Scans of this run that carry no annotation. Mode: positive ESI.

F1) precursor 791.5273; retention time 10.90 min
mz | Abundance
791.529 | 999
535.289 | 115
511.287 | 85
789.546 | 67
615.494 | 41
536.289 | 40
512.297 | 21
226.952 | 15
616.500 | 14
657.510 | 14

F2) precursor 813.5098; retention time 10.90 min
mz | Abundance
813.513 | 999
557.268 | 121
533.270 | 101
216.924 | 51
301.210 | 47
534.265 | 39
743.450 | 39
206.896 | 34

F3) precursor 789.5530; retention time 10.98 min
mz | Abundance
789.549 | 999
519.290 | 132
787.605 | 59

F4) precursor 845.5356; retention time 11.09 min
mz | Abundance
777.550 | 999
778.555 | 546
779.555 | 109
521.313 | 65

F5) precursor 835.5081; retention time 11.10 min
mz | Abundance
777.550 | 999
778.551 | 548
779.553 | 110
521.312 | 59

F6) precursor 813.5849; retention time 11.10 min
mz | Abundance
813.587 | 999
575.508 | 41
313.278 | 33
226.950 | 30

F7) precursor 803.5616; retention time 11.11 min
mz | Abundance
803.567 | 999
521.312 | 114
523.323 | 70
522.310 | 36
524.330 | 18
800.532 | 10

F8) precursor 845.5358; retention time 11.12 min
mz | Abundance
777.550 | 999
778.555 | 395
779.554 | 161
521.316 | 81

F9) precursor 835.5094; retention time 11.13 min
mz | Abundance
777.548 | 999
778.556 | 420
779.556 | 119
521.314 | 103
522.304 | 53

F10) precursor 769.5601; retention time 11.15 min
mz | Abundance
769.559 | 999
638.493 | 53
637.484 | 34
226.951 | 28
643.456 | 28
467.255 | 20

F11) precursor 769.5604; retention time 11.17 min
mz | Abundance
769.561 | 999
637.486 | 72
601.499 | 70
644.452 | 60
643.457 | 56
638.479 | 46
489.239 | 41

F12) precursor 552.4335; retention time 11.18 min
mz | Abundance
550.628 | 999
133.101 | 124
145.103 | 120
460.371 | 114
119.087 | 106
185.132 | 79
197.132 | 76
157.102 | 73
159.118 | 66
199.146 | 52

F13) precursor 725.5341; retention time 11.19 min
mz | Abundance
725.533 | 999
148.999 | 108
597.486 | 58
722.490 | 47
723.487 | 46
601.504 | 45
216.924 | 30
685.437 | 27
599.499 | 24
158.966 | 21

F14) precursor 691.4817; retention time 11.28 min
mz | Abundance
148.997 | 999
691.483 | 900
689.468 | 474
226.953 | 125
581.471 | 121
216.921 | 63
317.873 | 59
284.117 | 53
318.879 | 50
583.481 | 49

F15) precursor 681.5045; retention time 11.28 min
mz | Abundance
681.508 | 999
216.922 | 126
611.470 | 94
679.462 | 58
295.889 | 47

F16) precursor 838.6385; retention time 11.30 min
mz | Abundance
838.637 | 999
216.923 | 128
226.952 | 60
615.505 | 57

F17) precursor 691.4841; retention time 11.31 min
mz | Abundance
691.483 | 999
148.998 | 642
583.488 | 64
584.490 | 51
284.117 | 47
565.480 | 43
167.008 | 42
317.879 | 31
689.462 | 26

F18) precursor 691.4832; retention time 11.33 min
mz | Abundance
691.485 | 999
148.998 | 746
583.487 | 79
167.007 | 42
284.113 | 41
584.486 | 35
565.477 | 34

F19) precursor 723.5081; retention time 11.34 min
mz | Abundance
163.014 | 999
723.508 | 724
583.484 | 370
584.490 | 192
721.484 | 124
226.951 | 94
148.996 | 87
216.924 | 63
164.018 | 57
158.968 | 55

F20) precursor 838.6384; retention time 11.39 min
mz | Abundance
838.639 | 999
226.953 | 49
769.469 | 33
216.921 | 22
317.880 | 21
615.501 | 19

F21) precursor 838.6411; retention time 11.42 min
mz | Abundance
838.639 | 999
226.951 | 34
773.511 | 32
835.627 | 32
769.481 | 31
317.880 | 25
613.481 | 25
206.894 | 22

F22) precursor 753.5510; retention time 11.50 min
mz | Abundance
753.549 | 999
148.997 | 206
497.307 | 184
751.519 | 155
603.529 | 112
216.923 | 98
295.895 | 89
226.954 | 89
625.523 | 84
639.489 | 69

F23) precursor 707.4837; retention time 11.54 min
mz | Abundance
639.495 | 999
640.501 | 586
641.506 | 131
705.523 | 50
705.795 | 45

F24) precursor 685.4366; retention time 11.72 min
mz | Abundance
685.437 | 999
683.528 | 5

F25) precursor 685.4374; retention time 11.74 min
mz | Abundance
685.437 | 999

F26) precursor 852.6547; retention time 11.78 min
mz | Abundance
852.658 | 999
226.952 | 72
216.916 | 54
317.873 | 44

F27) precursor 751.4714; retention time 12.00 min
mz | Abundance
615.497 | 999
616.500 | 688
617.506 | 141
559.523 | 42

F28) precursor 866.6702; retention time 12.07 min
mz | Abundance
866.670 | 999
863.493 | 169
864.498 | 89
615.492 | 37
216.923 | 35
616.503 | 26

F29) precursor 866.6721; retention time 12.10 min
mz | Abundance
866.671 | 999
863.489 | 120
864.497 | 108
226.953 | 37
593.276 | 29
158.966 | 24

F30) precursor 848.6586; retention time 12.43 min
mz | Abundance
848.660 | 999
226.952 | 74

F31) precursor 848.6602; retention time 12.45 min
mz | Abundance
848.658 | 999
226.954 | 38
665.634 | 23
295.899 | 23

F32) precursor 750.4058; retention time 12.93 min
mz | Abundance
709.380 | 999
710.384 | 594
711.382 | 572
712.383 | 194
148.999 | 154
625.519 | 74
626.520 | 56
747.495 | 56
226.954 | 48
436.939 | 46

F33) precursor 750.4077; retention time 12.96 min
mz | Abundance
709.382 | 999
711.381 | 587
710.385 | 586
712.381 | 194
148.996 | 61

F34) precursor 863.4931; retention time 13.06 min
mz | Abundance
863.496 | 999
861.482 | 161
226.954 | 106
607.256 | 96
583.250 | 63
216.926 | 58
641.506 | 43

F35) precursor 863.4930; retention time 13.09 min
mz | Abundance
863.492 | 999
861.474 | 245
607.251 | 62
583.259 | 58
226.953 | 26
608.259 | 25
270.985 | 24
158.968 | 23
584.252 | 22
605.233 | 22

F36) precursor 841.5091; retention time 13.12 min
mz | Abundance
615.495 | 999
839.494 | 828
613.481 | 521
616.502 | 340
614.485 | 313
841.510 | 311
617.510 | 171
226.952 | 146
579.279 | 118
353.267 | 116

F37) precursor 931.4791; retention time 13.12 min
mz | Abundance
863.492 | 999
861.479 | 614
864.496 | 540
862.478 | 290
226.952 | 194
865.496 | 173
158.964 | 57
362.933 | 56
456.832 | 53
762.496 | 50

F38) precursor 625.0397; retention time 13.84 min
mz | Abundance
622.029 | 999
623.032 | 180
540.007 | 107
477.991 | 43
558.017 | 40

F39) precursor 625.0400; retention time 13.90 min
mz | Abundance
622.029 | 999
623.032 | 184
540.006 | 117
558.017 | 42
477.990 | 41

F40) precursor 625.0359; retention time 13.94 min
mz | Abundance
622.029 | 999
623.032 | 183
540.006 | 113
477.990 | 46
558.016 | 40

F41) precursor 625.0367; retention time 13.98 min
mz | Abundance
622.029 | 999
623.032 | 182
540.006 | 125
477.990 | 52
558.017 | 46

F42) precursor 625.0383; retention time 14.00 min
mz | Abundance
622.029 | 999
623.032 | 179
540.007 | 113
477.990 | 46
558.017 | 43

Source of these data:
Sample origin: Solanum lycopersicum
MS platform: maXis
Material: tomato fruit
Extract: ethanol-water (19:1)
Setting: Grocery Store
Time: day 2
Method: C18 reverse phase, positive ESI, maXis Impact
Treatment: fresh
Strain: cherry tomato
Organic: yes
Data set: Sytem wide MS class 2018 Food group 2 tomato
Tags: tomato, food, GFOP
